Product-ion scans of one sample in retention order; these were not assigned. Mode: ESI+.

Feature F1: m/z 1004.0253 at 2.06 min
#m/z, rel. int.
207.0271, 0.12
328.9607, 0.07
352.9956, 0.05
377.8833, 0.11
387.1707, 0.09
471.0323, 0.13
509.8974, 0.08
523.2551, 0.07
619.9265, 0.05
672.2209, 0.09
789.9948, 0.04
809.2963, 0.05
909.1788, 0.04
922.0221, 0.03
923.0093, 0.09
923.0816, 0.07
940.9940, 0.17
943.8776, 0.18
943.9869, 1.00
944.8407, 0.17
944.9712, 0.19
945.1986, 0.05
945.6136, 0.04
945.9795, 0.14
946.0432, 0.05
952.2991, 0.03
994.9935, 0.04
998.9990, 0.08

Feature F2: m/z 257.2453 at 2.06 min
#m/z, rel. int.
147.0667, 0.91
197.1268, 0.76
211.0925, 1.00

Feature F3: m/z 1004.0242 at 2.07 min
#m/z, rel. int.
344.1003, 0.07
384.7678, 0.04
488.7191, 0.03
587.3151, 0.05
621.9146, 0.07
628.0171, 0.04
717.9440, 0.04
853.9637, 0.03
943.9940, 1.00
944.9814, 0.19
946.0146, 0.04
959.9989, 0.04
989.9935, 0.03

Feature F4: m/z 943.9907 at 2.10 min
#m/z, rel. int.
207.0989, 0.05
424.4749, 0.04
433.9427, 0.06
543.9644, 0.06
545.9453, 0.02
549.1755, 0.03
564.8158, 0.05
677.9733, 0.07
827.8270, 0.04
867.8780, 0.02
901.9197, 0.02
902.0010, 0.01
903.0222, 0.05
940.9819, 0.10
943.9894, 1.00

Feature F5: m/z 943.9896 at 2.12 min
#m/z, rel. int.
232.0230, 1.00
247.9338, 0.56
424.4705, 0.56
481.4360, 0.85
509.8972, 0.81
609.9821, 0.47
622.1915, 0.70
655.9832, 0.58
836.4777, 0.42
900.9933, 0.47
927.5985, 0.47
927.8309, 0.34

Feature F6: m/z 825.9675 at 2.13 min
#m/z, rel. int.
228.8792, 0.06
229.9286, 0.05
245.9036, 0.04
247.8786, 0.04
247.9265, 0.07
263.9019, 0.04
265.8988, 0.04
282.8942, 0.05
293.0108, 0.06
299.9316, 0.05
319.9009, 0.04
324.7977, 0.04
333.9153, 0.03
336.8918, 0.06
337.8560, 0.04
337.9025, 0.09
357.9186, 0.04
358.8870, 0.04
411.9440, 0.04
427.9155, 0.04
447.9089, 0.05
449.9168, 0.06
450.9002, 0.04
451.9119, 0.04
488.9087, 0.05
561.9427, 0.07
562.9354, 0.04
580.7744, 0.04
581.8460, 0.04
611.4166, 0.04
693.9512, 0.13
695.9468, 0.06
780.3696, 0.04
822.9909, 0.05
823.0267, 0.05
825.9659, 1.00

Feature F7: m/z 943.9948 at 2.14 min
#m/z, rel. int.
321.9236, 0.08
339.9447, 0.06
376.1834, 0.05
433.9439, 0.04
451.1421, 0.05
451.4902, 0.09
492.6961, 0.10
545.9540, 0.04
677.9852, 0.03
752.9479, 0.07
790.0046, 0.08
797.2899, 0.04
878.4739, 0.04
885.9242, 0.03
901.0032, 0.05
902.0218, 0.04
902.7151, 0.02
906.1196, 0.04
929.6075, 0.05
940.9839, 0.06
943.9927, 1.00

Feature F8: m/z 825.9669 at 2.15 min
#m/z, rel. int.
155.9868, 0.04
226.9056, 0.03
243.8998, 0.07
245.8988, 0.03
247.9342, 0.03
248.9134, 0.04
250.9133, 0.05
255.9296, 0.04
288.9431, 0.04
299.9100, 0.04
306.1884, 0.03
321.9310, 0.04
337.8599, 0.04
337.9018, 0.05
340.8997, 0.03
356.3666, 0.04
358.8893, 0.04
394.9574, 0.04
428.8604, 0.04
433.9499, 0.04
449.9043, 0.06
450.9299, 0.03
469.9059, 0.06
470.9026, 0.05
478.9641, 0.03
581.9313, 0.09
620.2491, 0.04
624.2516, 0.04
675.9523, 0.03
693.9827, 0.04
695.9284, 0.04
715.9588, 0.04
821.9860, 0.03
823.0031, 0.03
824.2311, 0.03
825.9635, 1.00

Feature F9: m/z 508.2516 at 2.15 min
#m/z, rel. int.
110.0663, 0.16
167.0080, 0.14
167.1173, 0.11
205.1468, 0.16
223.1517, 0.20
299.0935, 0.07
345.2248, 0.15
391.1764, 0.09
406.1075, 0.05
410.1690, 0.12
437.2111, 0.09
490.2744, 0.13
508.2518, 1.00

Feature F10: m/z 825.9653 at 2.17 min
#m/z, rel. int.
228.9193, 0.03
240.0101, 0.03
241.0799, 0.05
245.8854, 0.05
246.8803, 0.03
265.9018, 0.04
266.8717, 0.02
306.9091, 0.03
309.9123, 0.03
315.8951, 0.05
335.9030, 0.04
356.9182, 0.03
360.8873, 0.03
361.9431, 0.03
443.1594, 0.03
466.9306, 0.03
467.9183, 0.07
469.9260, 0.05
472.9016, 0.03
524.1050, 0.04
533.1491, 0.05
541.9109, 0.03
543.9634, 0.03
561.9247, 0.03
579.9202, 0.07
581.7903, 0.03
581.9276, 0.08
584.1044, 0.03
672.6612, 0.03
675.9584, 0.04
693.9416, 0.08
763.7416, 0.03
809.0068, 0.03
823.0911, 0.03
824.4307, 0.05
825.9672, 1.00

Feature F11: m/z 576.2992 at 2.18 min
#m/z, rel. int.
129.0712, 0.17
199.1098, 0.16
213.1227, 0.13
217.1182, 0.40
221.0984, 0.14
235.1233, 0.30
243.1378, 0.11
245.0841, 0.14
250.1022, 0.11
252.1443, 0.09
266.1245, 0.33
281.0801, 0.12
282.1248, 0.07
284.1014, 0.12
285.1144, 0.14
294.1245, 0.11
300.1455, 0.08
311.2083, 0.10
314.1662, 1.00
319.1908, 0.08
319.3819, 0.09
328.1446, 0.09
332.1332, 0.12
334.1911, 0.09
363.1410, 0.10
363.1699, 0.10
364.1689, 0.10
391.1552, 0.13
437.2083, 0.08
438.2110, 0.14
468.2472, 0.07
517.2858, 0.16
545.2955, 0.12
545.3406, 0.10
573.3080, 0.27
576.2910, 0.15

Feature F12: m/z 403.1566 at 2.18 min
#m/z, rel. int.
129.1039, 0.21
130.0562, 0.17
169.1352, 0.14
183.1079, 0.18
183.1512, 0.17
184.1499, 0.14
202.1130, 0.11
227.1063, 0.11
233.1214, 0.35
240.1397, 0.12
244.1369, 0.27
261.1268, 0.17
280.1142, 0.09
288.1494, 0.19
289.1160, 0.17
292.0084, 0.14
297.2060, 0.15
315.1673, 0.23
317.1871, 0.11
328.1635, 0.18
340.1211, 0.15
368.2511, 0.06
372.1873, 0.14
396.4760, 0.05
403.1577, 1.00

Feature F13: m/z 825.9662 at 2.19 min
#m/z, rel. int.
166.0205, 0.04
211.9522, 0.04
244.1162, 0.03
245.8881, 0.03
246.9124, 0.03
247.8902, 0.03
257.9211, 0.05
263.8968, 0.07
265.8993, 0.04
268.8901, 0.04
307.9171, 0.02
320.9138, 0.02
321.9316, 0.03
337.8969, 0.04
357.8748, 0.04
359.9012, 0.06
360.8875, 0.04
377.9227, 0.05
407.9298, 0.03
440.2522, 0.03
467.9440, 0.04
468.8983, 0.04
469.9244, 0.03
515.1364, 0.03
546.7910, 0.02
561.9117, 0.03
571.6697, 0.03
581.8680, 0.03
581.9318, 0.10
582.9499, 0.02
653.0552, 0.05
692.1144, 0.02
693.9316, 0.06
695.9348, 0.04
818.4366, 0.04
825.9702, 1.00

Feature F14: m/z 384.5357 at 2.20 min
#m/z, rel. int.
84.0460, 0.14
102.0573, 0.18
110.0694, 0.16
116.0698, 0.17
152.0576, 0.12
153.1039, 0.15
163.0789, 0.12
167.1149, 0.12
183.1533, 0.13
191.1257, 0.14
198.0219, 0.12
199.1155, 0.17
207.0948, 0.14
210.1283, 0.17
212.0886, 0.13
213.0900, 0.15
217.1160, 0.65
227.1538, 0.12
229.1499, 0.13
233.1043, 0.12
235.1151, 0.28
237.1273, 0.25
244.1638, 0.19
252.1741, 0.17
266.1241, 1.00
284.1382, 0.13
296.1635, 0.42
300.1460, 0.14
301.1574, 0.13
328.1425, 0.13
329.1356, 0.15
337.2027, 0.13
345.1622, 0.14
360.1909, 0.17
363.1801, 0.14
366.1703, 0.14

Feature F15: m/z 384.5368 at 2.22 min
#m/z, rel. int.
86.0997, 0.12
101.0663, 0.18
102.0385, 0.14
110.0737, 0.29
155.0865, 0.13
169.1349, 0.16
181.0987, 0.22
183.1528, 0.22
184.1461, 0.12
197.1275, 0.19
199.1073, 0.34
207.1258, 0.18
217.0975, 0.17
217.1209, 1.00
218.1180, 0.13
222.0746, 0.14
228.0946, 0.14
235.1217, 0.46
236.1234, 0.13
244.1649, 0.27
248.1247, 0.16
248.9010, 0.13
249.1032, 0.19
252.1747, 0.18
259.1384, 0.15
266.1258, 0.75
272.1709, 0.13
286.1801, 0.18
296.1581, 0.32
297.1662, 0.23
314.1728, 0.91
341.1267, 0.17
345.1619, 0.26
363.1674, 0.26
363.6794, 0.23
378.8690, 0.18

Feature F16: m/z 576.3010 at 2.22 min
#m/z, rel. int.
80.9522, 0.21
136.0833, 0.19
153.0971, 0.19
155.0885, 0.43
171.1075, 0.16
183.0864, 0.17
195.1142, 0.23
213.1154, 0.21
217.1351, 0.17
218.1222, 0.26
219.1164, 0.17
229.1588, 0.25
230.0995, 0.19
235.1189, 0.38
249.1042, 0.29
252.1374, 0.28
259.0726, 0.16
266.1279, 0.59
268.1356, 0.19
275.1927, 0.16
283.1204, 0.18
294.1798, 0.21
300.1536, 0.22
311.2133, 0.18
314.1259, 0.23
314.1661, 1.00
315.1775, 0.36
322.1937, 0.23
323.1826, 0.18
331.1593, 0.21
335.1718, 0.17
340.1977, 0.22
363.1640, 0.27
437.1922, 0.27
472.2366, 0.22
574.3091, 0.25

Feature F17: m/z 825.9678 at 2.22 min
#m/z, rel. int.
184.0548, 0.05
208.1344, 0.06
237.0233, 0.03
245.8714, 0.04
252.9266, 0.03
263.9008, 0.06
265.8866, 0.03
268.8829, 0.05
271.0789, 0.05
275.9281, 0.06
298.9142, 0.04
303.9297, 0.06
317.8887, 0.04
319.7780, 0.05
321.9320, 0.07
337.9495, 0.05
357.9112, 0.06
358.8791, 0.03
362.8868, 0.04
441.1613, 0.05
449.9094, 0.04
454.9403, 0.05
467.9251, 0.04
469.9189, 0.04
471.9108, 0.04
493.0664, 0.05
559.9232, 0.06
561.9379, 0.05
580.9232, 0.05
581.9332, 0.12
597.9082, 0.06
644.0350, 0.03
693.8957, 0.04
708.8104, 0.03
806.3011, 0.05
825.9651, 1.00

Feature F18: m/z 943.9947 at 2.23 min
#m/z, rel. int.
205.0434, 0.11
226.8941, 0.09
248.9199, 0.07
344.0901, 0.08
380.1710, 0.08
391.2330, 0.04
541.1076, 0.16
565.9637, 0.09
586.2438, 0.07
591.0012, 0.07
647.2639, 0.10
658.2389, 0.04
666.7013, 0.04
677.9868, 0.07
716.8793, 0.09
789.9920, 0.09
790.9180, 0.06
842.2859, 0.04
905.9929, 0.06
943.9883, 1.00

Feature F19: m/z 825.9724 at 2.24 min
#m/z, rel. int.
182.9283, 0.05
193.9514, 0.04
229.0999, 0.07
245.8972, 0.05
249.8679, 0.06
266.8570, 0.10
304.9339, 0.04
314.9498, 0.06
328.9397, 0.04
333.9457, 0.06
351.1302, 0.09
357.8851, 0.04
357.9243, 0.05
380.0518, 0.05
384.0834, 0.06
419.8862, 0.05
449.9006, 0.05
457.3287, 0.08
469.9192, 0.16
509.9275, 0.05
514.2404, 0.05
554.6030, 0.09
561.9151, 0.05
581.9231, 0.09
583.9578, 0.08
584.8521, 0.06
605.1069, 0.08
626.2515, 0.06
659.2682, 0.04
673.9352, 0.05
693.9490, 0.13
700.1981, 0.07
763.2137, 0.04
778.3708, 0.04
821.9238, 0.05
825.9662, 1.00

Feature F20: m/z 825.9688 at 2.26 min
#m/z, rel. int.
185.9451, 0.05
213.0881, 0.06
230.0798, 0.06
234.9541, 0.05
237.9578, 0.05
241.8932, 0.05
245.0104, 0.04
247.9430, 0.06
263.8694, 0.08
265.8977, 0.06
266.8831, 0.04
267.0554, 0.05
267.9911, 0.07
308.9973, 0.05
315.8870, 0.06
317.9073, 0.06
319.9322, 0.04
327.1132, 0.07
335.9099, 0.04
337.8933, 0.04
341.9302, 0.04
357.9111, 0.06
383.9338, 0.04
467.9398, 0.06
469.9263, 0.07
470.9315, 0.05
581.9230, 0.21
602.9283, 0.04
612.2746, 0.06
647.2372, 0.06
655.9573, 0.04
664.2256, 0.06
693.9664, 0.16
695.9459, 0.04
711.9833, 0.06
825.9657, 1.00

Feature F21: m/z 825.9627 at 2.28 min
#m/z, rel. int.
244.8830, 0.07
248.8867, 0.04
248.9095, 0.03
252.9299, 0.07
263.9096, 0.07
265.9115, 0.05
266.8685, 0.07
266.9031, 0.08
280.9391, 0.07
329.9683, 0.03
337.9043, 0.06
357.9077, 0.08
358.9045, 0.07
408.1798, 0.07
419.8994, 0.07
447.8712, 0.07
448.9153, 0.13
451.8869, 0.05
453.9457, 0.04
467.9149, 0.05
470.9285, 0.10
471.9102, 0.09
562.9261, 0.13
570.9672, 0.05
584.9531, 0.05
615.2819, 0.05
623.9927, 0.03
683.9208, 0.06
693.9545, 0.18
695.9694, 0.07
713.9695, 0.03
756.2170, 0.03
807.3418, 0.05
822.0104, 0.08
824.1411, 0.03
825.9597, 1.00

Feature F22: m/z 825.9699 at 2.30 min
#m/z, rel. int.
245.8908, 0.05
245.9130, 0.11
247.9411, 0.08
263.8882, 0.06
276.2490, 0.05
299.9415, 0.14
306.9083, 0.07
311.9103, 0.07
312.8859, 0.04
321.9188, 0.06
335.8811, 0.05
335.9134, 0.05
337.9014, 0.05
344.9414, 0.05
349.9901, 0.05
355.8834, 0.05
367.9314, 0.06
392.9536, 0.06
406.9557, 0.07
426.1814, 0.05
429.9045, 0.07
449.8978, 0.05
465.9291, 0.06
469.9033, 0.06
469.9396, 0.05
555.2363, 0.07
579.9397, 0.07
581.9333, 0.15
583.9270, 0.08
584.6037, 0.06
597.9417, 0.05
646.0095, 0.05
693.9286, 0.14
695.9428, 0.08
711.9641, 0.05
825.9624, 1.00

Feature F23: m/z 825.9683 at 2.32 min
#m/z, rel. int.
175.9883, 0.03
232.9198, 0.04
238.9525, 0.04
246.9366, 0.05
247.8928, 0.04
247.9366, 0.06
263.9032, 0.09
264.9766, 0.04
265.9066, 0.05
266.8797, 0.04
309.9743, 0.03
315.9044, 0.03
317.9436, 0.05
335.9069, 0.06
337.9064, 0.03
356.8757, 0.04
359.8996, 0.04
361.0222, 0.04
397.9284, 0.03
421.9025, 0.04
449.9005, 0.04
460.8500, 0.04
467.9322, 0.07
469.9212, 0.03
470.8465, 0.04
499.7859, 0.03
561.9319, 0.05
581.9377, 0.15
583.9559, 0.04
602.0206, 0.03
643.9354, 0.04
693.9388, 0.08
714.3318, 0.04
736.5779, 0.05
824.0355, 0.04
825.9603, 1.00

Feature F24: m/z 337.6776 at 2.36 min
#m/z, rel. int.
100.0770, 0.11
130.0488, 0.16
136.0788, 0.07
143.1244, 0.43
147.0751, 0.12
171.1099, 0.66
173.1187, 0.13
227.1065, 0.13
228.1094, 0.14
233.1283, 0.20
244.1291, 1.00
245.1371, 0.04
245.2164, 0.07
261.1162, 0.14
262.1034, 0.14
263.1349, 0.15
277.2145, 0.13
278.0460, 0.12
299.2083, 0.10
310.7555, 0.04
311.0042, 0.16
329.2001, 0.06
331.1830, 0.09

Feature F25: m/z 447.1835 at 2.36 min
#m/z, rel. int.
106.0546, 0.24
138.0647, 0.17
152.9959, 0.25
155.0932, 0.17
175.1233, 0.17
176.0680, 0.10
191.0485, 0.18
199.1423, 0.16
226.9857, 0.13
235.1184, 0.24
244.1244, 0.13
245.1396, 0.17
254.0888, 0.08
270.1624, 0.05
278.1560, 0.20
279.1481, 0.17
322.1721, 0.09
328.1730, 0.18
363.1792, 0.14
364.1879, 0.17
388.8448, 0.21
395.2389, 0.08
405.7251, 0.13
431.0868, 0.10
445.1755, 0.10
447.1772, 1.00

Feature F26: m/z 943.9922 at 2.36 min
#m/z, rel. int.
244.1267, 0.71
245.1242, 0.55
356.9703, 0.71
365.8776, 1.00
386.9420, 0.97
423.0759, 0.66
425.2075, 0.72
491.1150, 0.57
573.1440, 0.91
623.7343, 0.57
625.7341, 0.60
630.3258, 0.83
674.1702, 0.40
749.9869, 0.62
843.0806, 0.72
881.7771, 0.86
919.4472, 0.62

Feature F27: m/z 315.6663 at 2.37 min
#m/z, rel. int.
84.0476, 0.55
84.1082, 0.05
102.0545, 0.83
110.0665, 0.16
115.0900, 0.20
129.1078, 0.21
130.0283, 0.21
130.0486, 1.00
147.0816, 0.17
183.1570, 0.19
197.1205, 0.15
201.1285, 0.22
203.0214, 0.24
217.1140, 0.15
222.1249, 0.11
227.1067, 0.64
229.1437, 0.19
231.1555, 0.22
240.1375, 0.74
241.1348, 0.15
244.1048, 0.21
244.1299, 0.74
258.1525, 0.09
273.1624, 0.22
277.1466, 0.28
309.1452, 0.31
309.1920, 0.22
312.2004, 0.15

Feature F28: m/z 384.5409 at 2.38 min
#m/z, rel. int.
101.0707, 0.14
110.0696, 0.21
116.0599, 0.21
117.0792, 0.22
127.0884, 0.17
130.0851, 0.11
155.0876, 0.24
162.0684, 0.17
169.1319, 0.23
176.0538, 0.25
195.1120, 0.19
202.1021, 0.12
214.1236, 0.22
215.1405, 1.00
217.1161, 0.16
226.1022, 0.09
229.1494, 0.19
231.0839, 0.12
235.1174, 0.13
249.1031, 0.11
266.1282, 0.17
267.1334, 0.09
268.1399, 0.13
268.1691, 0.35
269.7936, 0.08
288.9276, 0.11
295.1254, 0.09
296.1425, 0.19
297.1678, 0.16
305.0970, 0.29
314.1672, 0.18
324.9261, 0.12
331.1135, 0.08
363.1390, 0.17
364.2558, 0.18
382.0777, 0.08

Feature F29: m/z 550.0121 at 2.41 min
#m/z, rel. int.
110.0681, 0.65
117.9598, 0.62
151.9839, 0.69
160.0728, 0.53
167.9370, 0.74
203.1020, 0.32
206.0771, 0.46
211.1471, 0.68
228.9051, 0.55
233.9108, 0.15
234.9762, 0.84
235.0171, 0.38
240.0894, 0.66
244.1303, 1.00
259.9375, 0.66
282.0270, 0.70
292.2019, 0.59
321.9303, 0.80
335.0123, 0.77
351.1809, 0.51
372.1417, 0.43
411.8970, 0.64
433.9474, 0.69
452.1673, 0.51
453.9453, 0.39
472.9804, 0.76
509.0036, 0.66
509.0363, 0.35
527.0060, 0.19
547.2487, 0.43
548.2819, 0.66

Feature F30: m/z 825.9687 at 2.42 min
#m/z, rel. int.
201.1257, 0.05
206.0378, 0.04
229.9231, 0.05
234.9643, 0.07
243.8932, 0.06
245.8974, 0.06
247.8961, 0.07
250.9177, 0.07
263.9033, 0.11
265.9024, 0.04
266.8849, 0.06
268.8745, 0.03
320.9036, 0.05
335.9099, 0.04
358.8857, 0.09
367.2350, 0.04
391.9508, 0.04
412.1265, 0.05
414.9230, 0.04
467.9219, 0.07
469.9048, 0.09
471.9218, 0.06
490.9164, 0.04
543.1251, 0.04
544.1297, 0.06
559.9274, 0.04
581.9410, 0.11
651.0343, 0.05
653.9208, 0.05
677.9561, 0.04
693.9619, 0.19
695.9453, 0.09
699.0891, 0.06
823.0225, 0.09
823.9968, 0.06
825.9667, 1.00

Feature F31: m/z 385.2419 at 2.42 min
#m/z, rel. int.
110.0703, 0.23
116.0703, 0.13
127.0944, 0.15
167.1193, 0.19
172.1162, 0.18
207.1314, 0.14
211.1097, 0.09
213.0552, 0.09
215.1405, 1.00
216.1476, 0.08
217.1253, 0.15
233.1224, 0.15
238.1413, 0.11
239.0510, 0.07
254.1043, 0.07
266.1275, 0.18
268.1273, 0.16
268.1583, 0.20
272.1613, 0.21
273.1446, 0.10
274.1690, 0.07
283.1303, 0.08
291.0675, 0.07
296.1555, 0.22
300.1498, 0.10
303.0844, 0.09
310.1946, 0.10
314.1752, 0.07
315.1684, 0.19
321.1846, 0.09
328.1494, 0.13
340.0551, 0.08
367.2314, 0.07
375.1566, 0.08
381.2013, 0.09
383.2164, 0.18

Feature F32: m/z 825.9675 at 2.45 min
#m/z, rel. int.
207.9565, 0.10
211.1480, 0.06
245.8902, 0.12
246.0673, 0.03
261.8979, 0.04
263.8929, 0.11
265.8922, 0.06
272.9368, 0.08
314.9724, 0.07
335.9018, 0.09
337.8940, 0.06
339.9055, 0.05
346.9597, 0.05
355.9137, 0.07
358.8865, 0.05
402.0584, 0.09
443.2681, 0.07
469.8522, 0.07
472.1718, 0.03
543.1866, 0.06
543.9502, 0.05
561.9172, 0.07
581.9183, 0.12
582.9103, 0.04
627.3173, 0.08
638.3644, 0.05
655.2413, 0.06
673.9287, 0.04
693.9561, 0.10
694.9498, 0.12
711.9583, 0.04
726.9187, 0.06
823.0200, 0.04
824.0145, 0.05
824.3355, 0.06
825.9731, 1.00

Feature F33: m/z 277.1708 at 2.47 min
#m/z, rel. int.
84.0382, 0.17
130.0508, 0.83
155.1561, 0.09
169.1358, 0.56
171.1335, 0.39
183.1343, 0.31
183.1533, 0.46
195.0841, 0.47
197.1277, 0.56
211.1462, 1.00
211.8335, 0.09
212.0256, 0.15
217.0421, 0.34
227.1081, 0.93
229.1099, 0.32
235.1680, 0.28
244.1353, 0.54
245.1336, 0.30
249.1499, 0.67
264.2046, 0.36

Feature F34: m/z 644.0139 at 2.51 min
#m/z, rel. int.
166.0610, 0.13
183.1491, 0.09
207.1350, 0.08
236.1290, 0.07
241.1024, 0.08
247.1427, 0.14
285.9387, 0.07
307.1819, 0.08
314.1666, 0.17
315.2803, 0.04
339.2176, 0.07
355.1631, 0.10
356.4210, 0.02
414.1545, 0.07
455.2159, 0.09
472.2340, 0.09
498.1397, 0.10
525.2656, 0.06
526.2698, 0.06
526.7892, 0.07
545.3187, 0.04
548.3434, 0.06
606.3318, 0.10
639.7147, 0.05
640.3657, 0.08
641.8278, 0.05
642.3032, 0.11
642.3795, 0.11
644.0090, 1.00

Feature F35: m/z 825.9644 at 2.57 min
#m/z, rel. int.
229.1441, 0.09
229.9083, 0.07
230.1131, 0.07
243.8902, 0.07
245.8848, 0.06
245.9365, 0.05
247.8837, 0.06
254.9044, 0.06
254.9271, 0.08
254.9698, 0.08
263.9034, 0.14
271.9272, 0.06
276.9663, 0.07
281.0205, 0.08
296.1550, 0.05
299.9299, 0.06
337.9001, 0.08
339.8969, 0.05
342.9039, 0.06
346.9306, 0.05
369.1991, 0.05
380.0979, 0.06
391.9357, 0.05
447.8858, 0.08
447.9224, 0.06
469.9117, 0.08
470.2857, 0.06
486.1685, 0.06
561.9478, 0.06
581.9145, 0.07
582.9200, 0.05
619.1066, 0.07
693.9675, 0.13
711.9272, 0.09
762.2722, 0.05
825.9725, 1.00

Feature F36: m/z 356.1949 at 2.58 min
#m/z, rel. int.
136.0790, 0.16
222.0490, 0.17
244.1360, 0.07
258.9814, 0.13
271.1426, 0.23
274.1838, 0.16
313.1950, 0.12
331.1169, 0.14
354.1454, 0.11
356.1938, 1.00

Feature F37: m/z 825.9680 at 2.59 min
#m/z, rel. int.
195.9899, 0.04
203.9181, 0.04
203.9886, 0.08
229.9170, 0.05
241.9471, 0.05
245.8833, 0.06
247.8885, 0.04
248.9156, 0.05
250.8946, 0.04
261.9070, 0.05
266.8745, 0.04
268.9861, 0.04
335.9017, 0.09
338.1299, 0.04
357.1974, 0.04
357.9032, 0.05
393.0860, 0.10
449.9069, 0.07
467.9465, 0.08
469.9214, 0.07
489.1504, 0.03
516.3115, 0.03
523.1346, 0.07
562.9343, 0.05
566.7715, 0.05
579.9498, 0.04
581.9365, 0.15
583.9385, 0.07
584.1904, 0.05
584.9197, 0.04
617.0674, 0.04
622.6971, 0.03
693.9428, 0.10
694.9530, 0.05
695.9343, 0.03
825.9646, 1.00

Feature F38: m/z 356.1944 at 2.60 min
#m/z, rel. int.
125.0718, 0.09
212.1220, 0.07
214.1561, 0.10
219.0576, 0.07
243.1086, 0.07
271.1433, 0.18
272.1472, 0.05
303.1182, 0.07
328.8849, 0.08
354.0671, 0.07
356.1961, 1.00

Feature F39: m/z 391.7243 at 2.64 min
#m/z, rel. int.
102.0595, 0.23
103.0664, 0.33
167.0371, 0.23
167.0958, 0.19
167.1171, 0.18
170.0598, 0.05
173.0816, 0.24
181.1348, 0.14
183.1510, 0.35
200.1440, 1.00
201.1497, 0.31
211.1451, 0.19
228.1309, 0.40
229.1337, 0.25
248.1194, 0.52
263.1337, 0.09
268.1543, 0.18
280.2106, 0.14
281.0578, 0.18
284.1930, 0.14
292.1299, 0.05
294.1630, 0.11
308.1942, 0.16
325.1862, 0.30
329.0884, 0.15
366.2047, 0.17
381.2584, 0.21

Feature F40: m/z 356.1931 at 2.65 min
#m/z, rel. int.
117.0703, 0.08
130.0471, 0.09
148.0789, 0.02
169.1371, 0.05
199.1856, 0.09
213.1265, 0.06
240.8884, 0.07
241.0491, 0.07
251.1221, 0.08
277.1307, 0.08
295.7878, 0.09
297.1790, 0.10
303.1140, 0.02
356.1948, 1.00

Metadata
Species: Staphylococcus aureus
Instrument: maXis
Study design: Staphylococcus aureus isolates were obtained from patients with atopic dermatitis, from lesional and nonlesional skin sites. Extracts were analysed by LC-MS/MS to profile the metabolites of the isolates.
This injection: clinical group: atopic dermatitis; extract: ethyl acetate/methanol 50/50, SPE Oasis HLB; material: bacterial isolate extract
Study: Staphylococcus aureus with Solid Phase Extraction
